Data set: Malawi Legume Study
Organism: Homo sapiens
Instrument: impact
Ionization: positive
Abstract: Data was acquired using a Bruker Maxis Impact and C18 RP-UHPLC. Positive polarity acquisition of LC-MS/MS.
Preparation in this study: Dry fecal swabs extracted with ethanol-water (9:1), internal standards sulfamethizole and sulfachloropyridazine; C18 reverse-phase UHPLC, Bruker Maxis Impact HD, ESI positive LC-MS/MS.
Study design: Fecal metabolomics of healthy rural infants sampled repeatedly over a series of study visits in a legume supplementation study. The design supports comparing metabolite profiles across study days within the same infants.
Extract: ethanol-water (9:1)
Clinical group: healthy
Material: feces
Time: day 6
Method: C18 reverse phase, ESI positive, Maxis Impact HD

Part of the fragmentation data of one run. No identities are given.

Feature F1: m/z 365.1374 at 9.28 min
[moz=89.059 I=11, moz=90.978 I=39, moz=158.965 I=60, moz=159.973 I=8, moz=226.949 I=32, moz=274.028 I=12, moz=297.238 I=11, moz=320.860 I=10, moz=363.144 I=12, moz=365.141 I=100]

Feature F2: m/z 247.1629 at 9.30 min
[moz=108.050 I=6, moz=124.066 I=6, moz=124.087 I=100, moz=125.095 I=5, moz=148.088 I=5, moz=165.113 I=8, moz=172.086 I=5, moz=189.116 I=11, moz=206.146 I=5, moz=247.163 I=17]

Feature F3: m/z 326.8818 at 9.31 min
[moz=87.978 I=8, moz=90.976 I=100, moz=140.091 I=9, moz=158.937 I=8, moz=158.964 I=95, moz=190.899 I=10, moz=191.017 I=17, moz=279.918 I=10, moz=285.302 I=8, moz=325.165 I=21]

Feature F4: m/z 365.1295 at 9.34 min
[moz=85.101 I=6, moz=90.977 I=22, moz=158.966 I=16, moz=181.079 I=8, moz=184.889 I=9, moz=217.041 I=6, moz=226.949 I=44, moz=252.871 I=9, moz=363.175 I=12, moz=365.135 I=100]

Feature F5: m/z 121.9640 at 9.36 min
[moz=83.059 I=8, moz=121.966 I=100]

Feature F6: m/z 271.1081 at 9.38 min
[moz=134.018 I=11, moz=135.003 I=23, moz=161.083 I=9, moz=189.119 I=12, moz=203.028 I=10, moz=214.106 I=9, moz=230.104 I=9, moz=230.140 I=100, moz=234.225 I=9, moz=269.140 I=9]

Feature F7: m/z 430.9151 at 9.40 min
[moz=90.976 I=24, moz=104.007 I=10, moz=158.966 I=27, moz=165.087 I=10, moz=204.107 I=9, moz=226.950 I=100, moz=286.119 I=11, moz=429.207 I=11, moz=429.285 I=45, moz=429.317 I=32]

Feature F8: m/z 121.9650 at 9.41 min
[moz=76.998 I=8, moz=100.851 I=12, moz=121.967 I=100]

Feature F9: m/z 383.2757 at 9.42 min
[moz=120.055 I=11, moz=135.083 I=10, moz=184.892 I=15, moz=191.067 I=14, moz=246.997 I=11, moz=253.108 I=16, moz=338.345 I=27, moz=381.132 I=23, moz=381.200 I=18, moz=383.280 I=100]

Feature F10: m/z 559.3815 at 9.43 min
[moz=87.045 I=35, moz=158.963 I=13, moz=226.949 I=21, moz=255.060 I=13, moz=317.877 I=15, moz=515.319 I=22, moz=556.385 I=15, moz=556.433 I=23, moz=557.541 I=13, moz=559.382 I=100]

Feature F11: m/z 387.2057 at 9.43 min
[moz=152.001 I=23, moz=179.044 I=21, moz=184.888 I=28, moz=191.065 I=25, moz=196.999 I=23, moz=283.167 I=31, moz=341.192 I=43, moz=385.181 I=27, moz=385.251 I=100, moz=385.290 I=63]

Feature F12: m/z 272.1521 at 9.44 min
[moz=135.003 I=11, moz=148.088 I=20, moz=221.153 I=9, moz=230.140 I=73, moz=231.122 I=19, moz=231.147 I=10, moz=237.126 I=8, moz=256.262 I=13, moz=270.274 I=27, moz=272.149 I=100]

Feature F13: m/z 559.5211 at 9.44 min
[moz=90.975 I=14, moz=101.072 I=12, moz=191.015 I=13, moz=216.919 I=11, moz=226.944 I=22, moz=360.989 I=14, moz=515.329 I=17, moz=556.364 I=14, moz=557.314 I=15, moz=559.515 I=100]

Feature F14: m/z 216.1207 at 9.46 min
[moz=80.948 I=100, moz=90.980 I=60, moz=136.088 I=30, moz=162.110 I=37, moz=174.111 I=63, moz=177.123 I=25, moz=197.130 I=34, moz=214.031 I=24, moz=216.121 I=54]

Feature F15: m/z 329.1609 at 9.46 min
[moz=90.979 I=8, moz=123.039 I=9, moz=124.084 I=9, moz=149.065 I=12, moz=158.964 I=10, moz=207.125 I=15, moz=255.122 I=9, moz=283.147 I=9, moz=327.147 I=13, moz=329.158 I=100]

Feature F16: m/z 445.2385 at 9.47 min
[moz=107.963 I=23, moz=170.040 I=12, moz=226.945 I=11, moz=253.148 I=11, moz=389.169 I=14, moz=389.301 I=10, moz=399.238 I=31, moz=443.206 I=14, moz=443.332 I=100, moz=445.239 I=100]

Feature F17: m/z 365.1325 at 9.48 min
[moz=90.978 I=10, moz=158.963 I=15, moz=191.012 I=4, moz=193.035 I=5, moz=220.053 I=5, moz=226.950 I=10, moz=269.111 I=4, moz=295.896 I=7, moz=363.155 I=5, moz=365.136 I=100]

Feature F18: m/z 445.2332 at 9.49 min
[moz=94.042 I=11, moz=179.107 I=10, moz=197.071 I=8, moz=331.943 I=10, moz=357.192 I=8, moz=399.236 I=7, moz=437.798 I=10, moz=439.393 I=11, moz=443.220 I=17, moz=443.339 I=100]

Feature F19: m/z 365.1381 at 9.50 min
[moz=90.978 I=12, moz=148.123 I=7, moz=174.140 I=5, moz=209.077 I=6, moz=291.202 I=5, moz=292.179 I=5, moz=305.118 I=6, moz=323.184 I=5, moz=363.290 I=8, moz=365.140 I=100]

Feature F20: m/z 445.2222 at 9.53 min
[moz=99.048 I=11, moz=163.154 I=11, moz=213.063 I=11, moz=255.121 I=18, moz=259.055 I=11, moz=399.229 I=22, moz=442.002 I=12, moz=443.177 I=11, moz=443.226 I=25, moz=443.333 I=100]

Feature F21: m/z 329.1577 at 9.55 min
[moz=83.005 I=7, moz=90.961 I=7, moz=90.976 I=31, moz=104.994 I=6, moz=158.967 I=24, moz=191.018 I=12, moz=207.120 I=17, moz=270.143 I=8, moz=327.176 I=7, moz=329.158 I=100]

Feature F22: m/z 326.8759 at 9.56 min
[moz=90.976 I=100, moz=158.964 I=53, moz=165.112 I=10, moz=190.020 I=9, moz=205.164 I=7, moz=218.923 I=6, moz=249.123 I=7, moz=289.170 I=7, moz=325.073 I=7, moz=325.164 I=10]

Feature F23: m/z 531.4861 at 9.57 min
[moz=90.977 I=15, moz=158.967 I=7, moz=195.967 I=6, moz=226.953 I=55, moz=235.963 I=7, moz=239.961 I=7, moz=436.944 I=8, moz=473.359 I=6, moz=529.400 I=10, moz=531.488 I=100]

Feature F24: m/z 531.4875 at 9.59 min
[moz=90.980 I=6, moz=158.965 I=4, moz=191.015 I=2, moz=195.971 I=2, moz=226.952 I=17, moz=252.876 I=2, moz=386.964 I=2, moz=436.931 I=4, moz=529.337 I=2, moz=531.488 I=100]

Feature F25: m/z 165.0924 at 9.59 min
[moz=83.059 I=6, moz=84.031 I=3, moz=84.046 I=11, moz=124.088 I=100, moz=125.071 I=5, moz=125.090 I=10, moz=136.066 I=4, moz=148.087 I=14, moz=149.083 I=3]

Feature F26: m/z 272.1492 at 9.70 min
[moz=149.090 I=12, moz=163.125 I=12, moz=190.101 I=10, moz=203.034 I=11, moz=204.059 I=12, moz=230.144 I=68, moz=235.219 I=12, moz=270.281 I=32, moz=270.317 I=15, moz=272.151 I=100]

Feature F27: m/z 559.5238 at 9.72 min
[moz=90.976 I=9, moz=222.978 I=11, moz=226.953 I=13, moz=284.911 I=6, moz=411.272 I=7, moz=515.320 I=19, moz=525.370 I=7, moz=556.362 I=10, moz=557.359 I=12, moz=559.520 I=100]

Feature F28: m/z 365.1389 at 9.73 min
[moz=90.979 I=19, moz=158.964 I=14, moz=163.003 I=3, moz=226.951 I=29, moz=252.879 I=3, moz=254.961 I=3, moz=363.145 I=3, moz=363.178 I=3, moz=363.209 I=3, moz=365.136 I=100]

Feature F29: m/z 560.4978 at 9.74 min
[moz=87.042 I=100, moz=90.977 I=82, moz=101.071 I=96, moz=253.140 I=96, moz=286.969 I=71, moz=346.984 I=74, moz=463.816 I=73, moz=543.372 I=76, moz=558.108 I=84, moz=558.434 I=73]

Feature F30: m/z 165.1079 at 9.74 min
[moz=85.038 I=4, moz=108.045 I=4, moz=123.073 I=5, moz=123.096 I=3, moz=124.087 I=100, moz=125.069 I=12, moz=126.078 I=5, moz=147.098 I=3, moz=148.086 I=17, moz=165.112 I=50]

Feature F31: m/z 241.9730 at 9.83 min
[moz=85.100 I=43, moz=86.993 I=70, moz=87.976 I=57, moz=90.977 I=100, moz=159.073 I=77, moz=161.963 I=49, moz=163.093 I=38, moz=196.099 I=34]

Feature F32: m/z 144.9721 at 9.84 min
[moz=104.045 I=2, moz=121.966 I=100, moz=123.963 I=5, moz=131.960 I=12]

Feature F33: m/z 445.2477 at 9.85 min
[moz=195.975 I=20, moz=226.946 I=14, moz=233.022 I=16, moz=298.023 I=16, moz=331.947 I=23, moz=341.196 I=13, moz=399.233 I=17, moz=443.221 I=14, moz=443.254 I=17, moz=443.334 I=100]

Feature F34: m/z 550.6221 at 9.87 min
[moz=98.000 I=7, moz=137.045 I=8, moz=144.115 I=7, moz=226.957 I=7, moz=298.348 I=16, moz=316.211 I=8, moz=476.962 I=7, moz=482.961 I=7, moz=547.366 I=11, moz=550.628 I=100]

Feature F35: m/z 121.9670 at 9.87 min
[moz=80.942 I=14, moz=81.045 I=7, moz=98.950 I=10, moz=121.966 I=100]

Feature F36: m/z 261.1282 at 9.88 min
[moz=80.949 I=4, moz=88.979 I=5, moz=90.977 I=11, moz=126.030 I=9, moz=127.023 I=4, moz=138.046 I=4, moz=147.016 I=4, moz=150.017 I=5, moz=203.108 I=4, moz=261.131 I=100]

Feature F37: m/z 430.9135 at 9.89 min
[moz=90.975 I=50, moz=104.010 I=7, moz=140.053 I=9, moz=158.963 I=9, moz=167.051 I=7, moz=226.950 I=100, moz=362.931 I=9, moz=363.106 I=7, moz=428.301 I=13, moz=429.288 I=27]

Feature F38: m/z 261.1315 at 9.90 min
[moz=87.977 I=6, moz=90.975 I=18, moz=126.025 I=9, moz=172.091 I=6, moz=172.990 I=5, moz=203.180 I=8, moz=206.113 I=5, moz=219.127 I=8, moz=245.152 I=5, moz=261.133 I=100]

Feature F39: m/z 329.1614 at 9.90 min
[moz=90.977 I=17, moz=104.007 I=9, moz=105.005 I=11, moz=149.059 I=12, moz=177.090 I=6, moz=213.978 I=7, moz=230.141 I=7, moz=263.956 I=7, moz=283.152 I=6, moz=329.161 I=100]

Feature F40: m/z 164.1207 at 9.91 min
[moz=120.888 I=10, moz=122.066 I=13, moz=123.092 I=21, moz=124.088 I=100, moz=125.066 I=13, moz=148.089 I=65, moz=149.087 I=19]

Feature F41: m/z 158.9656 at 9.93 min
[moz=77.093 I=5, moz=90.977 I=100, moz=135.981 I=4, moz=144.064 I=4]

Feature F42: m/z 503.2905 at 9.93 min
[moz=137.056 I=13, moz=315.207 I=9, moz=341.202 I=9, moz=369.008 I=8, moz=369.193 I=9, moz=399.232 I=9, moz=457.266 I=12, moz=501.234 I=13, moz=501.374 I=22, moz=503.291 I=100]

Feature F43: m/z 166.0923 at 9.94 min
[moz=81.043 I=3, moz=84.045 I=6, moz=107.062 I=5, moz=109.064 I=2, moz=124.088 I=100, moz=125.056 I=3, moz=125.085 I=8, moz=137.109 I=2, moz=148.087 I=7]

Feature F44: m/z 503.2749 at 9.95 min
[moz=178.099 I=59, moz=210.087 I=44, moz=251.993 I=40, moz=369.998 I=40, moz=454.843 I=41, moz=457.285 I=57, moz=488.333 I=45, moz=501.315 I=78, moz=501.347 I=100, moz=501.372 I=74]

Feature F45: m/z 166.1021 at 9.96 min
[moz=81.042 I=2, moz=83.060 I=6, moz=84.044 I=4, moz=107.058 I=3, moz=124.056 I=2, moz=124.087 I=96, moz=125.083 I=10, moz=147.090 I=2, moz=148.088 I=3, moz=166.098 I=100]

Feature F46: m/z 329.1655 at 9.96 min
[moz=90.977 I=100, moz=92.981 I=23, moz=177.163 I=19, moz=207.125 I=36, moz=211.094 I=19, moz=231.117 I=19, moz=235.965 I=27, moz=255.119 I=30, moz=310.317 I=21, moz=327.182 I=49]

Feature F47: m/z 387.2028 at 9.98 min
[moz=169.035 I=24, moz=184.889 I=14, moz=191.018 I=13, moz=213.989 I=12, moz=341.201 I=16, moz=385.176 I=10, moz=385.209 I=10, moz=385.258 I=33, moz=385.294 I=21, moz=387.200 I=100]

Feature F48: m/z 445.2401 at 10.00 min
[moz=140.065 I=8, moz=175.146 I=5, moz=179.066 I=6, moz=183.065 I=6, moz=184.887 I=6, moz=237.105 I=6, moz=341.196 I=7, moz=443.226 I=9, moz=443.333 I=50, moz=445.242 I=100]

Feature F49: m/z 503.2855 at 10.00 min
[moz=139.020 I=8, moz=184.891 I=8, moz=226.952 I=11, moz=233.023 I=9, moz=235.131 I=7, moz=501.250 I=8, moz=501.304 I=8, moz=501.339 I=22, moz=501.396 I=7, moz=503.280 I=100]

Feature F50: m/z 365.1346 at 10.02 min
[moz=90.977 I=31, moz=158.963 I=20, moz=192.143 I=6, moz=226.952 I=17, moz=243.088 I=5, moz=267.153 I=5, moz=363.201 I=4, moz=363.249 I=6, moz=363.290 I=6, moz=365.136 I=100]

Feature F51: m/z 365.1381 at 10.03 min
[moz=90.977 I=19, moz=158.964 I=12, moz=165.059 I=6, moz=223.094 I=5, moz=226.952 I=27, moz=267.099 I=5, moz=292.173 I=5, moz=343.843 I=5, moz=363.168 I=6, moz=365.137 I=100]

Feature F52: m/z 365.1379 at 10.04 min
[moz=90.974 I=9, moz=111.008 I=3, moz=146.095 I=3, moz=153.024 I=7, moz=158.963 I=8, moz=179.074 I=4, moz=226.949 I=20, moz=295.108 I=3, moz=297.136 I=3, moz=365.137 I=100]

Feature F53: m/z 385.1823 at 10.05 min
[moz=80.949 I=39, moz=87.976 I=33, moz=168.037 I=31, moz=190.165 I=25, moz=193.089 I=24, moz=197.122 I=24, moz=341.191 I=26, moz=383.220 I=39, moz=383.276 I=100, moz=385.181 I=66]

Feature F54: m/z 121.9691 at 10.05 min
[moz=83.059 I=6, moz=121.966 I=100]

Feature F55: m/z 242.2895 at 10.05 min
[moz=90.978 I=11, moz=106.951 I=6, moz=152.959 I=10, moz=184.090 I=6, moz=191.998 I=10, moz=192.019 I=5, moz=195.969 I=11, moz=212.993 I=6, moz=225.083 I=5, moz=242.287 I=100]

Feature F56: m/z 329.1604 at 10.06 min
[moz=90.976 I=28, moz=137.056 I=9, moz=149.062 I=5, moz=158.961 I=6, moz=169.038 I=5, moz=183.072 I=14, moz=207.132 I=5, moz=218.156 I=7, moz=327.219 I=8, moz=329.156 I=100]

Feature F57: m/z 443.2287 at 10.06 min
[moz=172.991 I=28, moz=233.023 I=28, moz=306.007 I=26, moz=331.947 I=36, moz=333.106 I=36, moz=424.323 I=26, moz=441.209 I=33, moz=441.265 I=67, moz=441.310 I=43, moz=443.233 I=100]

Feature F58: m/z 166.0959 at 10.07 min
[moz=82.880 I=2, moz=123.079 I=1, moz=124.088 I=69, moz=125.086 I=9, moz=137.104 I=2, moz=166.098 I=100]

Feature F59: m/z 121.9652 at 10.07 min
[moz=81.047 I=11, moz=82.065 I=15, moz=106.070 I=15, moz=121.966 I=100]

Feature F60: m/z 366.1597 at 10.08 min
[moz=115.074 I=63, moz=195.960 I=61, moz=201.092 I=59, moz=251.950 I=56, moz=267.067 I=61, moz=293.140 I=61, moz=295.895 I=61, moz=321.198 I=59, moz=337.123 I=59, moz=339.926 I=100]

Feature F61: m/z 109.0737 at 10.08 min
[moz=93.058 I=5, moz=109.076 I=100]

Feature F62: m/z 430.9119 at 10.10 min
[moz=90.977 I=43, moz=149.029 I=7, moz=158.966 I=48, moz=226.803 I=7, moz=226.953 I=100, moz=362.915 I=11, moz=373.010 I=7, moz=428.226 I=7, moz=428.325 I=14, moz=429.282 I=24]

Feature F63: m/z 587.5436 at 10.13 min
[moz=148.937 I=8, moz=195.971 I=8, moz=206.138 I=7, moz=213.978 I=8, moz=216.930 I=7, moz=226.950 I=8, moz=233.034 I=7, moz=352.903 I=8, moz=494.911 I=7, moz=587.548 I=100]

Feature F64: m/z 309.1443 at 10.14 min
[moz=90.976 I=37, moz=107.967 I=50, moz=159.093 I=38, moz=195.970 I=100, moz=226.958 I=34, moz=239.131 I=29, moz=250.959 I=35, moz=251.105 I=36, moz=306.980 I=33, moz=307.161 I=42]

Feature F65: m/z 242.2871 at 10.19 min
[moz=107.969 I=5, moz=160.091 I=5, moz=172.979 I=6, moz=173.997 I=6, moz=175.036 I=9, moz=195.003 I=5, moz=195.968 I=13, moz=200.120 I=6, moz=225.131 I=7, moz=242.284 I=100]

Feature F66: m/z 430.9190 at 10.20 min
[moz=87.978 I=10, moz=90.977 I=25, moz=123.084 I=8, moz=138.100 I=7, moz=158.963 I=35, moz=195.971 I=8, moz=226.952 I=100, moz=295.114 I=8, moz=428.303 I=15, moz=429.279 I=23]

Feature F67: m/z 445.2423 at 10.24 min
[moz=158.962 I=11, moz=195.973 I=21, moz=226.953 I=19, moz=263.959 I=17, moz=315.095 I=8, moz=331.944 I=32, moz=377.194 I=7, moz=443.289 I=28, moz=443.333 I=55, moz=445.241 I=100]

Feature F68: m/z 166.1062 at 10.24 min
[moz=83.062 I=4, moz=84.045 I=8, moz=107.063 I=7, moz=123.084 I=3, moz=124.087 I=100, moz=125.088 I=10, moz=126.066 I=4, moz=148.087 I=11, moz=149.090 I=4, moz=158.112 I=3]

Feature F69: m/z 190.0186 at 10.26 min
[moz=87.978 I=42, moz=104.009 I=100, moz=105.001 I=20, moz=108.078 I=7, moz=109.062 I=8, moz=121.066 I=7, moz=148.085 I=7, moz=149.110 I=8, moz=173.093 I=9, moz=175.120 I=8]

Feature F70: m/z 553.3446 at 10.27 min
[moz=123.046 I=9, moz=235.969 I=11, moz=295.881 I=10, moz=298.341 I=13, moz=550.627 I=100, moz=551.281 I=18, moz=551.360 I=16, moz=551.559 I=9, moz=551.628 I=70, moz=553.347 I=28]

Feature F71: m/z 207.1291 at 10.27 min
[moz=83.060 I=11, moz=107.059 I=11, moz=124.088 I=26, moz=125.067 I=15, moz=148.085 I=46, moz=149.060 I=14, moz=164.082 I=17, moz=165.114 I=100, moz=166.107 I=11, moz=179.138 I=12]

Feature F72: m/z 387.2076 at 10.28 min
[moz=105.003 I=15, moz=137.057 I=12, moz=155.966 I=11, moz=169.028 I=24, moz=190.022 I=16, moz=216.924 I=11, moz=233.028 I=12, moz=341.196 I=42, moz=385.182 I=28, moz=385.255 I=100]

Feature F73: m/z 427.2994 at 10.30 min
[moz=80.946 I=12, moz=87.976 I=18, moz=90.977 I=29, moz=158.963 I=13, moz=181.075 I=11, moz=226.949 I=28, moz=422.236 I=11, moz=425.156 I=15, moz=425.217 I=40, moz=427.301 I=100]

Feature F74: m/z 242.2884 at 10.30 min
[moz=90.976 I=100, moz=97.030 I=62, moz=152.971 I=97, moz=155.073 I=62, moz=173.074 I=82, moz=173.985 I=69, moz=175.037 I=69, moz=175.103 I=79, moz=195.972 I=74, moz=213.986 I=62]

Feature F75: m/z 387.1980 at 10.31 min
[moz=147.022 I=6, moz=148.006 I=7, moz=169.032 I=18, moz=191.017 I=12, moz=195.965 I=8, moz=341.195 I=11, moz=385.196 I=10, moz=385.230 I=17, moz=385.260 I=28, moz=387.200 I=100]

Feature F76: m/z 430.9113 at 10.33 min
[moz=90.976 I=31, moz=137.058 I=6, moz=158.965 I=42, moz=217.052 I=6, moz=226.950 I=100, moz=235.964 I=7, moz=317.888 I=6, moz=428.306 I=9, moz=429.168 I=5, moz=429.285 I=27]

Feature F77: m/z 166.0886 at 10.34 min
[moz=84.045 I=3, moz=107.063 I=3, moz=108.056 I=3, moz=124.088 I=100, moz=125.079 I=12, moz=148.087 I=5, moz=148.116 I=2, moz=164.108 I=3]

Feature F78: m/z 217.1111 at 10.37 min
[moz=80.948 I=100, moz=90.977 I=32, moz=111.113 I=24, moz=120.990 I=23, moz=142.122 I=29, moz=148.013 I=23, moz=173.989 I=16, moz=189.082 I=25, moz=201.106 I=18, moz=202.134 I=27]

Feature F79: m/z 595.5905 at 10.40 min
[moz=90.977 I=16, moz=195.970 I=42, moz=226.951 I=58, moz=235.964 I=20, moz=263.955 I=19, moz=294.942 I=16, moz=331.948 I=20, moz=368.947 I=33, moz=386.968 I=18, moz=504.930 I=100]

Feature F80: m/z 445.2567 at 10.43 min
[moz=152.963 I=13, moz=226.959 I=16, moz=233.034 I=14, moz=263.960 I=23, moz=331.950 I=33, moz=332.954 I=17, moz=399.230 I=32, moz=400.244 I=14, moz=443.176 I=17, moz=443.338 I=100]

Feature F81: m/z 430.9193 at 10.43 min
[moz=90.977 I=42, moz=104.010 I=6, moz=158.965 I=59, moz=173.996 I=6, moz=191.015 I=5, moz=226.898 I=8, moz=226.953 I=100, moz=276.994 I=7, moz=428.307 I=42, moz=429.281 I=64]

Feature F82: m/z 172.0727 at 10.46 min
[moz=83.083 I=33, moz=112.107 I=24, moz=130.061 I=100, moz=142.091 I=60]

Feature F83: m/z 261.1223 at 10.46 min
[moz=90.976 I=99, moz=104.992 I=32, moz=126.024 I=100, moz=158.950 I=34, moz=161.089 I=26, moz=164.110 I=27, moz=174.054 I=27, moz=202.143 I=27, moz=227.129 I=30, moz=259.121 I=51]

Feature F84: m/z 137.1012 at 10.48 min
[moz=95.053 I=85, moz=109.074 I=79, moz=110.078 I=100, moz=121.092 I=79, moz=122.086 I=55, moz=125.081 I=85]

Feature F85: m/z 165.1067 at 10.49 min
[moz=83.059 I=9, moz=107.064 I=9, moz=121.090 I=3, moz=123.077 I=4, moz=123.095 I=3, moz=124.089 I=100, moz=125.074 I=9, moz=127.051 I=3, moz=135.001 I=3, moz=148.089 I=11]

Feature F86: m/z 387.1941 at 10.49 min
[moz=152.010 I=7, moz=169.031 I=8, moz=180.078 I=5, moz=190.022 I=7, moz=310.770 I=6, moz=341.193 I=19, moz=385.169 I=5, moz=385.254 I=28, moz=385.291 I=12, moz=387.199 I=100]
